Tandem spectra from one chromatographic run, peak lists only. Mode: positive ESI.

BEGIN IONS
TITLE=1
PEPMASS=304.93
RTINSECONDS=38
245.90 100
261.92 66
237.88 54
263.91 50
227.88 38
275.41 30
212.81 29
226.90 27
288.97 27
246.89 26
272.91 26
75.29 25
199.43 25
263.57 25
203.94 24
209.89 24
224.88 22
229.88 22
END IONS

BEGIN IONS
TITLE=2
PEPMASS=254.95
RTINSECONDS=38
216.94 100
234.95 97
252.96 57
198.93 47
203.93 40
236.95 36
218.94 32
180.92 31
186.93 26
200.93 24
199.93 22
84.71 19
205.42 19
217.93 16
231.84 16
105.07 16
183.91 15
245.41 15
END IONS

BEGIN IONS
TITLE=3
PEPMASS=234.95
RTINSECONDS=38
234.95 100
198.93 40
132.91 39
142.99 31
168.92 29
200.92 29
138.96 26
180.92 25
199.93 24
234.97 24
209.95 24
201.94 23
212.94 23
216.93 23
136.95 22
167.92 22
178.92 22
192.44 22
END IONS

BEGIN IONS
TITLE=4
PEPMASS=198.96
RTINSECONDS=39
174.98 100
192.98 60
120.95 58
157.00 44
129.01 38
138.96 38
135.94 37
144.93 36
153.91 35
156.96 34
65.95 32
53.74 31
89.94 29
152.95 29
176.99 29
51.21 28
116.97 28
127.94 26
END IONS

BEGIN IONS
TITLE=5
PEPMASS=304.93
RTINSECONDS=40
263.91 100
245.90 57
227.88 33
237.88 30
209.88 29
149.04 22
264.39 22
157.10 22
247.89 22
247.93 21
198.96 20
270.92 20
89.32 20
303.11 20
186.92 19
223.87 19
263.95 19
111.89 19
END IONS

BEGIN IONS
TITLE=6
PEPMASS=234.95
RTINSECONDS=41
198.93 100
234.95 93
216.94 61
183.91 43
54.16 31
97.99 31
208.93 28
155.19 28
195.91 28
158.93 27
220.08 26
100.95 26
204.14 26
125.58 25
204.95 25
192.16 24
232.96 24
73.34 23
END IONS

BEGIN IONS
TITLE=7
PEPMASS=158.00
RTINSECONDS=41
115.97 100
134.94 100
97.96 52
108.36 50
142.98 49
124.97 37
98.91 34
106.97 34
124.98 34
89.45 33
94.08 33
135.00 33
152.95 33
133.98 33
143.48 33
155.96 32
107.05 28
149.47 28
END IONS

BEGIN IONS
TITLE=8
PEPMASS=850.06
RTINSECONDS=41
808.00 100
339.96 24
275.94 22
808.99 22
809.06 21
581.48 20
543.95 18
247.93 18
344.93 18
693.98 17
812.98 17
675.99 17
137.09 16
302.29 13
462.01 13
415.92 12
563.99 12
337.94 12
END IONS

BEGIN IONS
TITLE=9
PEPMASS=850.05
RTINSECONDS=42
808.00 100
500.82 23
334.88 21
596.28 21
630.69 21
816.00 20
351.12 19
644.28 19
175.99 19
722.74 19
809.02 18
552.02 18
188.31 17
543.96 15
798.64 15
676.96 15
196.41 14
319.93 14
END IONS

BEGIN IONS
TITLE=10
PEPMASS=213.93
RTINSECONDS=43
124.97 100
133.98 72
120.46 71
125.98 63
77.03 61
87.09 61
174.98 60
142.98 59
173.47 58
150.00 57
135.98 55
203.92 54
88.95 53
115.97 53
181.98 53
192.94 52
198.00 52
151.99 48
END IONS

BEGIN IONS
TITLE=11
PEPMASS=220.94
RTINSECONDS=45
152.96 100
190.93 56
128.07 52
134.95 48
116.97 47
119.02 46
169.94 46
198.96 43
168.91 40
133.97 39
181.93 37
131.97 36
174.88 35
180.07 35
136.96 31
149.98 29
200.32 22
164.92 9
END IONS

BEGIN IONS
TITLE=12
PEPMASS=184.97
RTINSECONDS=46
115.97 100
106.96 44
142.99 43
86.83 41
134.98 40
128.95 39
156.98 37
163.96 35
136.95 34
97.96 33
116.93 33
174.97 32
88.95 31
133.98 31
166.96 31
143.48 30
124.84 29
135.94 29
END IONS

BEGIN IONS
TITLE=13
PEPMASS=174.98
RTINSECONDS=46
174.97 100
156.96 89
138.95 75
125.97 33
158.97 31
106.97 31
155.97 30
124.97 29
116.71 28
58.42 27
76.18 26
135.98 26
122.95 26
134.94 26
137.96 26
54.81 25
130.94 25
169.52 25
END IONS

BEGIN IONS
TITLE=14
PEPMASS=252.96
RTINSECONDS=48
234.95 100
216.94 32
198.93 31
235.95 27
180.92 18
200.92 16
218.94 15
252.95 14
201.92 13
120.49 12
117.50 11
116.95 11
105.19 11
168.92 10
211.90 10
194.91 10
202.95 10
236.94 10
END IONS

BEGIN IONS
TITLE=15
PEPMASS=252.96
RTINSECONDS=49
234.95 100
198.93 52
252.95 27
156.98 18
236.95 17
165.90 15
216.94 15
183.91 13
180.92 11
200.93 11
168.98 10
230.00 10
113.19 10
185.00 10
193.92 9
218.95 9
185.92 9
46.08 9
END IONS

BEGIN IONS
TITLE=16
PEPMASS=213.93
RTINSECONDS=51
133.98 100
143.95 33
174.98 30
97.96 28
107.96 28
124.97 27
150.98 27
199.03 27
125.97 26
106.97 26
150.96 26
134.47 25
133.96 25
142.99 23
193.95 23
150.93 23
152.96 23
161.91 23
END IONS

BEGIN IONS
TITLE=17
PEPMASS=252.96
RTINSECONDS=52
234.95 100
198.93 65
200.92 29
252.95 29
235.94 28
199.92 26
218.94 25
217.93 24
180.92 22
168.93 20
152.95 18
234.88 18
85.92 17
198.13 16
170.96 16
185.90 16
216.93 16
136.99 16
END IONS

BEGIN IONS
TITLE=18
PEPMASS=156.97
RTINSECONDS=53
142.98 100
124.97 83
133.98 48
134.94 43
97.96 41
134.49 35
115.97 34
143.98 32
45.70 32
133.96 31
136.87 31
138.28 29
98.95 28
53.63 28
115.01 28
120.94 28
106.97 26
152.99 26
END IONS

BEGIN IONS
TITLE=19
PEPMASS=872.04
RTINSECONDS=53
829.98 100
628.76 48
541.04 47
646.84 38
538.71 36
459.40 35
233.08 34
414.04 31
764.06 31
670.08 30
719.72 30
595.72 30
468.60 28
830.97 28
505.08 26
749.75 26
831.01 23
815.92 16
END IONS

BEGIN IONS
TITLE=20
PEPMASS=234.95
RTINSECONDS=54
234.94 100
216.94 69
168.92 63
198.93 58
143.35 33
234.90 33
147.00 31
147.94 31
206.87 31
186.94 30
162.95 29
207.93 29
113.49 28
218.93 26
110.20 25
104.95 24
198.95 24
138.07 23
END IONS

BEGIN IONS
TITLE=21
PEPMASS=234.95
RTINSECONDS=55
234.95 100
198.94 38
134.95 32
116.93 24
185.92 24
115.97 24
159.54 23
222.60 23
217.92 23
199.93 22
201.92 21
205.78 21
98.98 20
162.41 20
135.94 20
48.53 20
86.11 20
164.97 19
END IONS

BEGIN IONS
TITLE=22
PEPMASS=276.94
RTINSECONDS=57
234.95 100
165.90 60
223.42 52
183.91 51
177.91 50
235.96 50
197.39 49
108.81 48
127.90 48
229.91 48
45.84 47
204.93 47
198.93 46
154.98 45
160.92 45
170.98 45
152.95 44
194.91 44
END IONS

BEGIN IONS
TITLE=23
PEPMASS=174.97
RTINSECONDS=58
138.95 100
174.97 83
156.97 49
158.97 48
106.97 38
137.94 34
134.98 34
142.98 31
128.07 30
157.96 30
116.47 29
99.95 28
133.99 28
122.95 27
116.96 26
171.96 26
133.53 25
50.85 24
END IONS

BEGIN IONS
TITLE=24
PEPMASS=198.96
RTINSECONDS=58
156.97 100
174.99 82
138.96 70
158.97 44
192.99 35
82.79 34
147.00 34
86.38 33
116.93 33
126.95 32
140.96 32
152.96 32
134.53 31
176.98 30
157.98 29
84.27 28
165.97 28
115.00 27
END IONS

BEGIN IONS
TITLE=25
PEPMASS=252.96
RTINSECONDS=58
234.95 100
198.93 58
252.95 51
236.95 41
216.93 29
208.92 27
200.93 26
174.98 23
68.89 20
237.95 18
183.91 15
188.03 15
123.29 15
159.34 15
167.92 15
177.93 15
234.99 15
210.77 14
END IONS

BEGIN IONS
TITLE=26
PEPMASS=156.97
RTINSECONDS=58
124.97 100
133.98 84
142.99 62
152.97 53
134.94 51
107.47 49
72.74 48
106.96 48
115.97 47
97.96 43
110.01 42
77.85 42
97.00 41
88.96 39
149.99 37
116.94 36
156.96 32
141.07 31
END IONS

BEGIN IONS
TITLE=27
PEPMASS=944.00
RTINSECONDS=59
944.00 100
365.90 23
791.35 23
368.95 21
396.00 20
292.48 19
944.12 17
245.50 16
756.09 14
902.98 13
813.60 12
454.92 12
223.85 11
503.20 10
557.24 10
645.90 10
931.82 10
727.71 9
END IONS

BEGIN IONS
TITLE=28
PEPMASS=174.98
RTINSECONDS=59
156.96 100
174.97 83
138.95 41
143.98 39
134.90 35
158.96 35
125.97 35
71.26 33
152.96 31
142.98 31
80.37 30
172.96 29
74.18 28
120.94 28
151.24 26
95.70 25
140.96 25
123.07 24
END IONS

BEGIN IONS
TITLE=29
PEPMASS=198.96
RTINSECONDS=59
156.96 100
174.97 60
158.97 34
138.95 29
67.00 24
91.87 24
140.96 24
109.68 22
135.05 22
81.58 21
164.21 21
168.92 20
192.99 20
120.95 20
125.33 20
142.77 20
138.98 20
176.98 20
END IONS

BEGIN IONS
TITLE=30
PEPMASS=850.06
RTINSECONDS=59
808.00 100
809.00 42
675.96 31
645.24 30
322.53 28
523.97 28
525.01 28
234.97 26
695.98 25
245.93 24
514.82 23
153.99 22
613.23 21
622.75 21
563.97 21
431.93 20
460.99 17
483.02 16
END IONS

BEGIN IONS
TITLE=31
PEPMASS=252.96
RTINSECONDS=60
234.95 100
198.93 42
216.94 36
235.95 36
252.95 22
183.91 20
180.92 18
200.92 17
239.95 17
48.58 16
200.47 16
91.06 15
65.80 15
179.93 14
249.44 14
178.92 14
217.93 14
80.88 14
END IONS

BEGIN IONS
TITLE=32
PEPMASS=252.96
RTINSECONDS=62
234.95 100
198.93 63
216.94 60
180.92 23
200.93 20
199.93 18
252.95 17
236.90 17
182.94 16
174.98 15
190.76 15
217.94 15
172.97 15
138.97 14
215.42 14
74.82 14
183.91 14
186.94 14
END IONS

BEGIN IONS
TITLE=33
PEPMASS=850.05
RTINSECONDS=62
807.99 100
808.99 33
328.98 31
373.87 27
675.98 24
391.97 23
242.98 21
655.95 21
662.81 20
676.03 20
674.20 19
808.14 19
541.80 18
319.93 18
479.98 18
389.95 17
696.01 17
524.95 17
END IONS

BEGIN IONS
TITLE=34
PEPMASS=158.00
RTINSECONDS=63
133.98 100
94.79 41
107.47 35
142.98 35
116.47 34
115.97 33
125.48 33
124.97 32
106.76 31
134.94 29
88.95 28
89.45 26
134.98 24
98.98 22
100.93 21
99.93 20
152.95 20
136.94 15
END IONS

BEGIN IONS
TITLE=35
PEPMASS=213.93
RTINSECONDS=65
133.98 100
134.98 66
134.48 65
124.97 57
126.48 36
135.99 35
163.96 35
134.00 31
135.95 31
186.93 31
184.98 29
106.97 29
117.96 29
154.95 29
172.97 29
89.45 28
174.99 28
138.96 27
END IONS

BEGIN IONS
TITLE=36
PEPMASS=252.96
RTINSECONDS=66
234.95 100
216.94 51
198.93 43
236.95 22
142.66 21
168.92 21
215.94 19
92.79 17
132.91 17
140.06 17
140.96 16
129.24 16
109.09 16
174.99 16
95.19 16
167.91 16
131.59 15
161.96 15
END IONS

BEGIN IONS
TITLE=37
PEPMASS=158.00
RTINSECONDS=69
124.98 100
134.95 47
107.96 40
133.98 40
108.78 24
116.97 24
142.99 24
157.95 22
88.96 21
115.97 21
135.94 21
97.96 21
86.33 19
106.97 18
116.94 18
122.95 18
126.08 18
134.49 17
END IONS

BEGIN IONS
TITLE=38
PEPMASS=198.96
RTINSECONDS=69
138.95 100
174.98 93
176.98 55
129.51 48
158.97 44
156.97 42
166.94 37
193.00 36
125.93 36
134.94 35
122.98 34
120.96 32
133.11 32
194.91 31
115.98 30
116.93 30
111.07 29
122.95 29
END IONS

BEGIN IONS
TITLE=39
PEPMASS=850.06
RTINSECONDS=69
808.00 100
809.01 56
597.44 38
808.96 35
543.95 33
735.35 33
165.95 32
524.95 32
101.09 30
744.75 30
808.16 30
412.95 30
526.19 30
807.40 29
656.70 28
695.97 28
564.98 27
676.02 27
END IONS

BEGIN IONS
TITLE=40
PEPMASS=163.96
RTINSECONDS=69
124.97 100
142.99 56
134.98 53
151.99 53
115.97 52
143.48 51
88.95 48
66.17 47
138.95 44
152.95 40
133.98 35
138.15 34
120.94 31
89.64 22
135.94 12
120.53 5
END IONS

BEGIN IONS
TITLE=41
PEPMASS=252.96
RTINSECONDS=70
234.95 100
216.94 61
252.96 38
201.92 20
235.95 17
236.94 16
198.93 16
158.93 15
175.82 13
168.95 13
199.91 13
126.08 12
165.99 12
198.97 12
204.91 12
81.70 12
242.92 12
73.26 11
END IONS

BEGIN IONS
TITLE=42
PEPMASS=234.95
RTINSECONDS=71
234.95 100
200.92 41
216.94 39
217.94 36
134.98 34
200.95 34
168.92 33
174.93 33
66.00 32
198.93 31
186.94 30
178.93 29
145.31 29
182.57 28
231.94 27
167.91 26
163.90 26
86.22 25
END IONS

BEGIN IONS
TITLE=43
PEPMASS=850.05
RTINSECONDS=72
808.02 100
808.98 39
339.94 37
344.84 37
726.96 36
675.97 35
364.65 32
669.16 32
563.95 30
504.62 29
482.01 28
635.94 28
768.81 28
543.99 26
559.98 24
583.98 24
813.65 23
196.95 22
END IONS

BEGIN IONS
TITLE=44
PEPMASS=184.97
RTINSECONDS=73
133.98 100
115.96 90
97.20 65
163.96 62
124.98 59
168.93 59
120.98 55
88.95 54
107.46 53
142.99 50
125.47 49
84.28 48
156.98 45
116.00 44
120.96 44
176.97 43
138.96 42
172.97 41
END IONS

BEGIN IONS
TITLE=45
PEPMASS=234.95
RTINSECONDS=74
234.95 100
198.92 62
216.94 56
168.92 46
176.91 41
173.93 39
66.08 37
172.86 36
182.94 34
124.97 32
134.95 31
183.96 31
138.96 30
162.46 29
173.07 28
169.37 28
174.99 27
72.67 26
END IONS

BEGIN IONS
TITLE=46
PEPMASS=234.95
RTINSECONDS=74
234.95 100
216.94 47
217.94 47
178.92 45
191.94 31
198.93 31
188.96 29
147.66 27
212.94 27
150.92 27
168.92 27
180.91 27
188.92 26
150.97 26
222.92 26
175.00 25
213.08 25
48.03 24
END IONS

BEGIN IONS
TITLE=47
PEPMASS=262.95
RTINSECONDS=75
234.95 100
261.41 42
180.92 41
198.95 38
215.89 38
236.88 37
169.01 36
204.93 36
220.95 34
252.95 34
200.98 33
244.93 33
170.95 32
180.83 32
198.93 32
253.09 32
253.95 31
134.98 30
END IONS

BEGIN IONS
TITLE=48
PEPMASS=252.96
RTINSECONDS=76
234.95 100
198.92 60
236.94 49
216.94 44
199.93 41
218.93 34
209.93 30
252.95 27
169.94 25
201.95 23
69.39 22
199.43 22
216.99 22
52.39 21
103.39 21
162.98 21
168.91 21
208.93 21
END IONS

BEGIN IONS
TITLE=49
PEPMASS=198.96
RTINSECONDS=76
174.99 100
156.97 68
174.96 51
57.91 43
58.48 42
132.90 41
150.98 41
136.95 41
134.94 40
138.96 39
175.98 39
99.21 37
140.95 36
148.96 36
158.97 36
104.04 34
48.17 33
192.98 33
END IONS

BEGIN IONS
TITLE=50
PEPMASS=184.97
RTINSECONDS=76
142.98 100
133.98 94
138.96 82
134.98 81
140.98 73
97.96 62
156.97 54
135.99 45
135.97 43
143.98 42
115.97 40
106.97 38
172.96 37
107.97 36
141.96 36
120.95 35
125.97 34
128.03 34
END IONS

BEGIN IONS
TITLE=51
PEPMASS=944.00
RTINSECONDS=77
943.99 100
585.12 31
675.14 25
782.14 24
498.50 24
944.18 24
737.10 22
518.11 21
508.01 20
853.53 18
776.75 17
805.67 17
652.71 16
540.57 14
600.82 14
923.61 14
693.57 13
677.97 12
END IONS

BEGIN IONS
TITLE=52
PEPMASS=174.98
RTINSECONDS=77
174.97 100
138.96 52
156.96 35
138.96 34
134.94 34
140.96 29
68.61 28
172.96 23
97.96 21
158.97 21
133.98 20
75.91 19
142.87 19
104.94 19
157.97 18
94.05 17
79.04 17
47.90 16
END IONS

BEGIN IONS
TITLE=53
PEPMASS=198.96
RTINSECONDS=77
174.97 100
138.95 76
134.94 42
120.95 42
68.72 29
128.97 27
138.97 27
170.97 26
175.96 26
142.94 24
176.98 24
192.89 23
50.44 23
137.91 23
100.99 22
121.94 22
156.96 22
158.97 22
END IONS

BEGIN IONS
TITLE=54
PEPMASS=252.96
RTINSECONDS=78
234.95 100
198.93 95
216.93 51
174.98 31
176.94 30
236.95 28
252.96 26
54.95 24
186.94 20
137.97 19
180.90 18
191.93 17
132.90 17
221.94 17
240.41 17
79.43 17
51.00 16
145.10 16
END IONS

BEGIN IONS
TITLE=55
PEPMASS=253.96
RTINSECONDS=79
234.95 100
198.93 59
216.93 51
180.92 34
236.94 28
200.92 24
201.92 21
208.92 19
106.55 16
211.94 15
66.18 15
183.91 15
154.95 14
78.84 14
211.89 14
217.94 13
105.07 13
132.90 13
END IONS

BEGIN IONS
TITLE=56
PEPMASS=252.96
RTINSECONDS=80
234.95 100
198.93 38
235.94 33
216.94 31
252.94 29
236.95 19
200.93 18
102.04 16
134.30 15
239.94 15
119.00 14
205.46 14
119.49 14
183.91 13
229.91 13
240.94 13
120.96 13
137.88 13
END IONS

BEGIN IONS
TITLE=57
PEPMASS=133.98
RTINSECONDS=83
116.93 100
124.97 62
115.97 58
78.92 56
63.03 52
116.84 40
129.90 6
END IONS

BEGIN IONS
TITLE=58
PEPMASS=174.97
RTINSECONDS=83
156.96 100
138.95 39
174.97 35
134.95 26
120.94 24
89.95 19
134.47 18
133.98 17
140.97 17
66.90 17
142.98 17
50.85 17
116.47 16
49.53 16
124.98 16
131.97 15
147.83 15
169.95 15
END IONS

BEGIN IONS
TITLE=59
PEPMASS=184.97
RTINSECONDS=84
133.98 100
142.98 79
115.97 75
174.98 65
173.47 44
151.99 43
100.96 39
135.98 39
138.95 39
106.96 38
147.93 38
94.85 37
144.99 36
107.46 36
136.95 35
175.46 34
124.97 33
125.47 33
END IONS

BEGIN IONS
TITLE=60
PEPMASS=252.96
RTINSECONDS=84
234.95 100
198.93 93
216.94 85
252.95 43
252.98 38
200.93 33
180.92 30
203.93 30
170.10 29
149.98 28
156.92 28
238.92 28
236.94 28
110.30 27
252.97 27
45.77 26
174.84 26
109.10 25
END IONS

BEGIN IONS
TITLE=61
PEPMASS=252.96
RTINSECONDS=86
234.95 100
198.93 73
252.95 38
216.94 34
236.95 22
167.92 22
239.41 17
217.94 16
165.09 15
139.01 14
100.41 14
207.08 14
111.61 12
176.97 12
143.95 12
182.91 12
201.92 12
212.40 12
END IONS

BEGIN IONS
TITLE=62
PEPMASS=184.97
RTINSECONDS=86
133.98 100
142.99 66
115.97 63
124.98 57
174.98 50
143.48 45
136.35 37
118.95 36
173.97 35
59.46 34
139.94 34
122.95 31
176.95 31
104.96 29
156.98 29
156.93 28
102.75 27
122.97 27
END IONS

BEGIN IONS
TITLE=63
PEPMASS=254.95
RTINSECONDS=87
234.95 100
198.93 68
216.94 66
252.95 49
236.95 47
209.93 30
217.93 26
208.92 26
235.95 24
133.91 18
165.05 17
60.92 17
186.93 17
194.93 17
186.97 17
115.94 16
58.23 16
136.68 16
END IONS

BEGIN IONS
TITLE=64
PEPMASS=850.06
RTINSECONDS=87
807.99 100
809.00 67
737.63 49
319.93 44
584.09 42
419.03 36
808.22 36
428.84 35
656.00 34
471.93 33
808.64 32
694.01 31
620.81 30
642.74 30
339.93 26
714.07 26
408.98 25
710.65 25
END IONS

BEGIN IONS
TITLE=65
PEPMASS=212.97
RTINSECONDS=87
124.98 100
133.98 50
172.97 49
120.96 48
142.98 46
175.46 32
106.96 30
115.97 28
89.46 28
112.87 28
156.97 28
178.93 27
179.92 27
65.61 25
97.96 25
142.35 25
173.94 25
137.02 24
END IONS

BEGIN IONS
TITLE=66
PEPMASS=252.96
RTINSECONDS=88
216.94 100
234.95 93
198.93 69
203.93 33
235.95 31
252.95 28
90.73 25
140.03 25
236.94 24
97.99 24
212.92 20
230.95 20
49.53 19
155.45 19
180.92 19
182.94 19
196.90 18
199.91 18
END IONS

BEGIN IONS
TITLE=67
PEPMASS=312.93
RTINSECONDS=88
294.92 100
258.90 62
276.91 47
234.10 45
312.93 37
275.94 34
296.92 29
310.91 29
239.93 28
150.06 26
236.88 25
158.46 24
198.98 24
242.91 23
269.92 23
252.91 23
206.87 22
176.58 22
END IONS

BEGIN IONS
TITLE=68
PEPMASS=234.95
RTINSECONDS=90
234.95 100
216.93 73
183.92 56
168.92 49
98.44 45
177.92 43
176.94 42
208.92 41
232.96 40
138.10 38
170.44 38
201.92 38
182.57 37
184.98 37
178.92 36
190.92 36
137.72 35
120.95 32
END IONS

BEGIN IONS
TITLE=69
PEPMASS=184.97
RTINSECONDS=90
142.99 100
124.98 36
134.99 36
184.98 34
107.96 33
184.95 33
135.97 31
133.97 31
126.97 29
106.96 29
122.97 27
106.74 26
84.35 25
116.93 25
127.50 24
134.94 24
148.79 24
174.99 24
END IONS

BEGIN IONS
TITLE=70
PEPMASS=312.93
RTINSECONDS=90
276.90 100
258.90 85
259.90 71
294.91 65
269.32 60
268.89 56
293.90 56
205.08 55
261.89 55
278.93 55
179.18 54
161.62 53
277.90 51
110.97 50
231.44 50
300.90 49
312.93 47
215.88 46
END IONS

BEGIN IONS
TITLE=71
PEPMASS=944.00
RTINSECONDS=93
943.98 100
940.83 38
450.83 32
184.82 29
738.65 26
768.71 22
900.33 21
755.71 19
637.75 18
565.98 17
825.59 16
867.59 16
933.81 14
658.41 10
933.52 5
END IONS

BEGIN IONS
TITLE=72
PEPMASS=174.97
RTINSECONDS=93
174.97 100
156.96 87
140.95 61
142.98 45
138.95 44
158.96 40
138.97 40
124.44 30
145.95 28
134.48 27
146.08 25
75.91 24
122.95 23
152.98 23
100.95 22
139.95 22
157.96 22
113.01 21
END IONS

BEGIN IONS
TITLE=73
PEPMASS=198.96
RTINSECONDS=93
156.97 100
134.94 61
139.95 50
174.97 48
138.96 35
146.59 34
186.94 34
121.96 33
96.07 33
165.96 30
115.00 29
112.93 28
194.99 27
195.90 27
107.49 26
184.97 26
150.96 25
140.96 25
END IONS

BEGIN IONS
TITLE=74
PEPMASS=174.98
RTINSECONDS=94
174.97 100
156.96 58
138.95 51
116.94 29
158.97 29
134.97 24
121.18 23
168.52 21
94.09 20
132.00 20
124.97 19
139.01 19
122.95 19
157.99 18
163.97 18
54.12 17
106.96 17
144.04 17
END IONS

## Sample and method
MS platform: maXis
Run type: blank
Study: ICBG Stuffs Upload
Keywords: proteomics
